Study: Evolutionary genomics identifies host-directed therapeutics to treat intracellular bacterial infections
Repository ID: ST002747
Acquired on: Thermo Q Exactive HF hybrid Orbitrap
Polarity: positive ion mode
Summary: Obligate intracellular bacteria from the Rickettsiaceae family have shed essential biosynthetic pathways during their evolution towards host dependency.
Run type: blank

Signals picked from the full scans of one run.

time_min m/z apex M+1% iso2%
1.87 148.977 2.2e5 - -
1.88 200.979 7.8e5 - -
1.88 110.522 7.2e5 - -
1.88 142.959 4.1e5 - -
1.88 344.228 3.9e5 - -
1.88 239.006 3.0e5 - -
1.88 357.929 2.7e5 - -
1.88 612.799 1.9e5 - -
1.88 354.864 1.6e5 - -
1.88 167.982 1.4e5 - -
1.88 315.905 1.3e5 - -
1.88 223.054 1.2e5 - -
1.88 162.945 1.2e5 - -
1.88 218.154 1.1e5 - -
1.88 227.015 1.0e5 - -
1.88 180.102 8.8e4 - -
1.88 84.064 8.5e4 - -
1.88 122.096 1.2e6 11 -
1.88 130.153 1.2e6 - -
1.88 198.978 7.3e5 - -
1.88 131.156 6.0e5 - -
1.88 182.976 4.3e5 - -
1.88 244.998 4.2e5 - -
1.88 275.876 3.0e5 - -
1.88 314.907 2.5e5 - -
1.88 364.896 2.2e5 - -
1.88 345.905 1.6e5 - -
1.88 153.011 1.3e5 - -
1.88 361.898 9.6e4 - -
1.89 258.886 2.9e5 - -
1.89 420.912 2.3e5 - -
1.89 240.005 1.5e5 - -
1.89 117.091 1.2e5 - -
1.90 316.892 1.1e5 - -
1.90 130.186 4.4e5 - -
1.90 177.148 1.5e5 - -
1.90 130.577 1.4e5 - -
1.90 129.743 1.1e5 - -
1.90 138.998 1.1e5 - -
1.90 184.018 1.0e5 - -
